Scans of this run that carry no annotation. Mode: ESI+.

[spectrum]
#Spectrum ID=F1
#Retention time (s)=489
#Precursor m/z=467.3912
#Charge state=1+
m/z	relative abundance
95.0862	100
137.1329	72
81.0706	71
109.1018	54
123.1173	45
83.0863	32
69.0707	30
107.0861	30
121.1016	29
135.1172	28
149.1329	25
57.0707	19
93.0705	19
133.1016	18
97.1019	17
67.0550	16
55.0551	14
147.1172	14
163.1484	13
71.0863	12
119.0862	11
161.1329	9
145.1019	9
191.1796	9
105.0705	9
159.1174	8
189.1639	8
177.1642	7

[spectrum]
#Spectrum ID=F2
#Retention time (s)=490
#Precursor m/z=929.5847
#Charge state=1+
m/z	relative abundance
609.2736	100
591.2635	58
608.2663	56
549.2526	38
610.2777	20
592.2670	15
535.2373	11
651.2851	11
548.2447	9
607.2599	9
550.2557	7
475.2148	7
476.2222	5
536.2427	3
531.2427	3
547.2349	3
652.2905	3
69.0709	3
477.2317	2

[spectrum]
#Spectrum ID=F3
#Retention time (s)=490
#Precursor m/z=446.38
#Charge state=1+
m/z	relative abundance
165.0911	100
164.0833	37
428.3653	19
205.1225	14
166.0945	11
69.0705	5
429.3682	5
83.0861	4
149.0963	3
57.0706	3
203.1072	3
177.0911	3
81.0704	2
55.0550	2
191.1066	2
97.1015	2
95.0860	2
189.0912	2
136.0885	2

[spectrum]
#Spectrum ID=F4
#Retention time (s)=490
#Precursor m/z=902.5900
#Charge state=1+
m/z	relative abundance
561.2493	100
562.2534	55
563.2646	54
623.2858	34
560.2423	33
564.2690	30
573.2504	21
624.2905	19
577.2821	19
574.2537	15
517.2599	14
578.2855	13
591.2611	11
622.2791	11
491.2448	10
519.2759	9
516.2521	9
486.2429	8
531.2394	7
579.2928	7
546.2622	7
533.2523	6
518.2672	6
547.2719	6
592.2642	6
532.2457	6
520.2811	5
506.2647	4

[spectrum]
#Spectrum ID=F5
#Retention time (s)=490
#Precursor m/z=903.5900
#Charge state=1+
m/z	relative abundance
562.2530	100
561.2477	80
563.2609	56
564.2686	55
624.2893	32
623.2850	25
574.2531	22
578.2841	21
560.2419	19
565.2718	15
573.2497	14
517.2571	13
625.2922	12
518.2637	12
592.2637	12
577.2806	10
579.2905	10
492.2477	9
532.2430	9
105.0339	9
519.2737	8
520.2806	8
516.2507	7
575.2571	7
491.2433	7
591.2579	7
487.2536	7
622.2822	7

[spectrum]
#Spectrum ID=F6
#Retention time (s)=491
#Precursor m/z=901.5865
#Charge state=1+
m/z	relative abundance
561.2509	100
563.2670	55
560.2435	37
623.2879	36
573.2514	26
562.2549	23
577.2826	21
622.2806	17
591.2618	11
564.2700	11
517.2624	11
491.2455	9
578.2872	8
516.2531	8
624.2913	8
486.2445	7
519.2774	7
531.2416	7
533.2544	6
574.2539	6
546.2648	6
605.2759	5
489.2260	4
63.9079	4
579.2975	4
505.2624	4
487.2161	3
506.2664	3

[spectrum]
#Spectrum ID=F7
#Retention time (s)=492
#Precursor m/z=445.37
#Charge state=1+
m/z	relative abundance
165.0915	100
164.0837	21
69.0707	12
428.3660	12
205.1229	10
83.0862	9
166.0946	5
177.0913	5
97.1019	5
81.0706	4
57.0707	4
95.0863	4
149.0965	4
191.1071	4
55.0551	4
203.1073	3
163.1123	3
189.0916	3
109.1019	2
71.0864	2

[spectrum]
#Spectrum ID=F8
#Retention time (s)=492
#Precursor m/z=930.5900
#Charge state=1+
m/z	relative abundance
609.2714	100
608.2646	52
591.2621	48
610.2754	45
549.2511	42
592.2654	27
550.2545	18
535.2359	11
475.2135	10
548.2425	10
651.2838	9
607.2578	8
476.2189	7
536.2401	6
652.2861	5
611.2798	5
593.2656	5
547.2356	4
477.2252	4
531.2410	3
69.0707	2
474.2089	2
503.2574	2
551.2570	2
575.2314	2

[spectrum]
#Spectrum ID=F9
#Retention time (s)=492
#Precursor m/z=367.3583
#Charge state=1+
m/z	relative abundance
57.0708	100
69.0707	78
71.0863	78
83.0863	78
95.0862	60
81.0706	60
97.1018	56
135.1172	39
109.1017	38
85.1019	38
121.1017	38
107.0862	32
67.0551	31
55.0551	30
93.0706	26
97.0655	21
149.1329	20
123.1175	18
111.1174	18
163.1487	17
125.0965	14
139.1123	12
111.0809	11
79.0549	10
153.1281	10
57.0344	9
159.1172	8
177.1641	8

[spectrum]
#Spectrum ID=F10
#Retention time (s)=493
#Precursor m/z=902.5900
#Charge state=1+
m/z	relative abundance
561.2525	100
562.2564	55
563.2677	51
560.2454	31
623.2894	30
564.2720	26
624.2934	20
573.2535	19
577.2847	17
578.2879	14
517.2626	14
574.2571	13
622.2831	12
591.2640	10
516.2548	8
491.2469	8
486.2462	7
519.2792	7
518.2674	7
592.2662	7
546.2656	7
531.2419	7
579.2968	6
533.2566	6
532.2468	5
492.2499	5
547.2706	5
506.2697	5

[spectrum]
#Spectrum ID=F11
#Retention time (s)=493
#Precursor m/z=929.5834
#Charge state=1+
m/z	relative abundance
609.2740	100
591.2642	58
608.2669	57
549.2529	39
610.2779	19
592.2673	15
535.2365	11
651.2856	11
607.2594	10
548.2445	9
475.2151	9
550.2561	8
105.0345	6
476.2227	5
547.2361	4
536.2420	4
531.2421	3
652.2882	3
459.2199	2
477.2287	2
474.2059	2
83.0866	2

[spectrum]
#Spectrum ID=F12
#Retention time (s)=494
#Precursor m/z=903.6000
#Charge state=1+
m/z	relative abundance
562.2549	100
561.2501	81
563.2629	55
564.2708	53
624.2916	33
623.2868	26
574.2552	23
560.2436	20
578.2869	20
517.2598	16
565.2741	16
518.2657	13
625.2944	12
573.2523	12
592.2661	11
579.2918	10
492.2496	10
577.2844	10
519.2759	8
532.2460	8
575.2597	8
520.2813	7
487.2549	7
622.2813	7
547.2708	7
491.2454	7
516.2531	7
486.2426	7

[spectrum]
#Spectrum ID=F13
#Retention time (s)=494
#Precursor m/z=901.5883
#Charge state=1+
m/z	relative abundance
561.2516	100
563.2677	51
560.2438	36
623.2884	35
573.2520	26
562.2552	22
577.2835	20
622.2814	15
517.2627	12
591.2626	11
564.2709	11
578.2883	8
516.2534	8
519.2778	8
486.2437	8
491.2466	8
531.2418	7
624.2930	7
546.2646	6
574.2549	6
533.2537	6
605.2783	5
506.2697	4
489.2280	4
487.2167	4
505.2631	4
559.2343	3
579.2969	3

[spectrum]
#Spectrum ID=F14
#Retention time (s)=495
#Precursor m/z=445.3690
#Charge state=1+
m/z	relative abundance
165.0916	100
69.0707	19
164.0838	14
83.0863	14
205.1232	12
81.0707	11
57.0708	10
166.0951	9
97.1019	8
95.0863	7
63.9574	7
149.0969	6
428.3659	6
55.0552	6
71.0865	6
203.1074	6
191.1078	6
163.1123	5
109.1017	5
177.0918	5
179.0706	3
107.0863	3
111.1175	3
67.0551	3
93.0707	3
123.1172	3
159.1172	3
121.1018	3

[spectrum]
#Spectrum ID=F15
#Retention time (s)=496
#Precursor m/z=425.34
m/z	relative abundance
425.3423	100
81.0706	18
365.3210	11
267.1748	11
133.1015	10
407.3306	8
173.0965	7
95.0862	7
239.1435	7
183.1174	6
69.0706	6
109.1017	5
83.0862	5
121.1016	5
107.0859	4
57.0707	4
147.1171	4
85.1018	4
211.1487	3
149.1329	3
225.1642	3
389.3210	3
93.0705	3
379.3366	3
135.1170	3
165.0914	3
71.0863	3
123.1174	3

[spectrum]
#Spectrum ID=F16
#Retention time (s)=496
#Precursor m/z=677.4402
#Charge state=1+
m/z	relative abundance
468.3585	100
186.0655	20
305.2820	18
469.3621	16
95.0861	2

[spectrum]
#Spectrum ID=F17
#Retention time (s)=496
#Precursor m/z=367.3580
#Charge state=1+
m/z	relative abundance
57.0706	100
69.0705	78
83.0860	71
71.0862	71
95.0860	70
63.9524	59
81.0705	51
97.1015	50
85.1016	46
121.1012	42
135.1167	38
107.0858	38
109.1015	35
67.0548	34
93.0701	34
149.1325	31
55.0548	25
97.0651	22
216.0649	22
161.1321	21
123.1171	20
163.1483	19
111.1171	17
125.0961	16
139.1120	8
111.0808	8
137.1325	7
79.0546	7

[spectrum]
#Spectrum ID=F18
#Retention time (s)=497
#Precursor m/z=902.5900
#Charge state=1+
m/z	relative abundance
561.2487	100
562.2528	56
563.2645	51
560.2416	33
623.2850	33
564.2685	31
573.2498	22
624.2895	22
577.2809	17
574.2526	14
517.2585	14
578.2842	14
622.2788	12
491.2435	9
591.2607	9
516.2507	9
519.2757	8
531.2393	7
486.2419	7
518.2653	7
592.2623	6
546.2627	6
533.2536	6
579.2922	5
492.2480	5
532.2438	5
520.2797	5
547.2697	5

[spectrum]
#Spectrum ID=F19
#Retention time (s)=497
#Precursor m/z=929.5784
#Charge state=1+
m/z	relative abundance
609.2700	100
591.2601	57
608.2627	56
549.2495	38
610.2733	20
592.2642	14
535.2330	12
651.2814	11
550.2528	9
548.2415	8
607.2556	8
475.2125	8
476.2189	6
536.2391	4
547.2317	3
652.2856	3
531.2415	2
69.0705	2
459.2187	2

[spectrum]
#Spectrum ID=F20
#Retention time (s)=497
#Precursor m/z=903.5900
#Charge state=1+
m/z	relative abundance
562.2523	100
561.2474	84
563.2599	54
564.2679	52
624.2888	32
623.2842	28
574.2530	24
578.2841	22
560.2410	21
565.2714	16
517.2567	15
518.2639	12
573.2493	12
592.2636	12
625.2909	11
577.2810	10
579.2888	9
575.2554	8
492.2472	8
532.2427	8
520.2780	8
491.2430	7
487.2534	7
519.2737	7
547.2681	7
516.2512	7
546.2621	7
622.2780	6

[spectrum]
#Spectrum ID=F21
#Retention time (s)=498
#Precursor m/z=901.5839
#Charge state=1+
m/z	relative abundance
561.2490	100
563.2651	50
560.2416	39
623.2855	37
562.2529	25
573.2494	23
577.2808	18
622.2781	15
564.2682	12
517.2598	11
591.2598	11
516.2521	8
486.2421	8
531.2390	8
578.2850	8
491.2437	7
624.2892	7
519.2747	7
533.2535	7
546.2618	6
574.2513	6
63.9899	5
487.2049	5
605.2760	5
489.2255	5
518.2648	4
559.2316	4
592.2647	3

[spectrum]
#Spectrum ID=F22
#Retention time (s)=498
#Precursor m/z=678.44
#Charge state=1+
m/z	relative abundance
468.3572	100
469.3606	50
186.0650	29
305.2812	22
306.2849	6
470.3634	4
63.9098	4
187.0684	4
95.0859	3
467.3484	3
81.0703	2

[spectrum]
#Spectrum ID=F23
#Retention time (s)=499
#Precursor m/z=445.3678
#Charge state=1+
m/z	relative abundance
165.0911	100
69.0705	18
83.0861	14
205.1222	11
57.0707	9
95.0859	9
81.0704	9
97.1016	8
149.0963	8
166.0943	8
191.1066	7
177.0907	7
164.0832	6
109.1017	6
203.1067	6
55.0550	6
71.0863	5
163.1116	5
111.1171	4
189.0910	4
139.0755	4
137.0963	3
149.1327	3
135.1173	3
175.1118	3
85.1017	3
203.1434	3
428.3649	3

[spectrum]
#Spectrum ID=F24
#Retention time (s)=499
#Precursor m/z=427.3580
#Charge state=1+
m/z	relative abundance
165.0911	100
69.0705	28
83.0861	17
205.1225	15
95.0860	12
81.0704	11
57.0706	10
191.1067	10
203.1068	9
149.0963	9
177.0912	8
55.0550	8
109.1015	8
97.1017	8
166.0944	7
187.1116	6
71.0861	6
163.1118	5
175.1119	5
123.1169	4
107.0859	4
427.3561	4
111.1173	4
189.0911	4
135.1168	4
121.1014	4
173.0964	3
189.1273	3

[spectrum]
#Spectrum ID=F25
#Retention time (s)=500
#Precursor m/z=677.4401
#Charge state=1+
m/z	relative abundance
468.3614	100
186.0667	23
305.2839	19
469.3648	17
467.3503	8
303.2686	4
95.0867	4
81.0711	4
466.3433	3
304.2727	3
109.1025	3

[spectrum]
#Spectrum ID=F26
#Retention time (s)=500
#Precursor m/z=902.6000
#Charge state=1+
m/z	relative abundance
561.2482	100
562.2520	55
563.2640	48
564.2681	32
623.2848	30
560.2410	30
573.2490	23
624.2886	18
577.2805	17
578.2843	14
517.2586	13
574.2520	13
622.2781	12
591.2603	9
516.2513	9
491.2438	8
486.2409	8
592.2628	7
519.2766	7
546.2614	7
531.2391	6
533.2533	6
518.2637	5
579.2947	5
489.2225	5
565.2718	4
492.2495	4
520.2808	4

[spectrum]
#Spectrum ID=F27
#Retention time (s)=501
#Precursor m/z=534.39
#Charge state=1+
m/z	relative abundance
177.0544	100
145.0282	41
178.0577	20
146.0316	5
117.0336	4
95.0858	2
81.0703	2

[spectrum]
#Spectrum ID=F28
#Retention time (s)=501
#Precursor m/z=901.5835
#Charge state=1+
m/z	relative abundance
561.2495	100
563.2654	50
560.2422	38
623.2861	34
573.2498	25
562.2534	23
577.2811	19
622.2790	15
564.2690	13
517.2610	11
591.2603	11
491.2445	9
516.2526	8
578.2861	8
531.2391	8
486.2422	8
519.2771	8
624.2900	7
546.2645	7
533.2512	6
574.2520	6
487.2155	4
605.2775	4
559.2300	4
505.2605	4
518.2654	3
490.2357	3
506.2666	3

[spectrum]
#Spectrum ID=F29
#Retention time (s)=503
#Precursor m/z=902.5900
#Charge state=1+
m/z	relative abundance
561.2504	100
562.2549	53
563.2662	51
623.2873	35
560.2437	31
564.2701	29
624.2915	20
573.2516	20
577.2831	17
578.2879	14
574.2562	14
517.2611	13
622.2821	12
591.2616	11
516.2530	9
486.2431	9
519.2783	7
491.2479	7
592.2655	7
518.2659	7
531.2415	7
546.2661	6
533.2548	6
532.2457	5
579.2946	5
69.0707	5
565.2695	5
492.2513	4

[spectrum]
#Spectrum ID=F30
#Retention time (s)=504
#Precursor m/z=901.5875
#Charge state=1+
m/z	relative abundance
561.2504	100
563.2667	52
560.2432	38
623.2874	35
562.2543	24
573.2518	24
577.2823	19
622.2797	17
564.2703	12
517.2626	12
591.2605	12
491.2469	9
516.2537	8
624.2917	8
486.2429	8
578.2862	8
519.2782	7
531.2401	7
574.2559	6
487.2070	6
533.2556	6
546.2668	5
605.2742	4
592.2634	4
69.0706	4
559.2338	3
515.2445	3
505.2641	3

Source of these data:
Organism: Euphorbiaceae
Acquired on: Q-Exactive Plus
Preparation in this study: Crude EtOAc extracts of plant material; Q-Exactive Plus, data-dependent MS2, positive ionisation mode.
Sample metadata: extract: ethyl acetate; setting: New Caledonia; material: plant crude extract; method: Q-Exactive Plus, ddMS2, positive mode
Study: New Caledonian Euphorbiaceae part1
Repository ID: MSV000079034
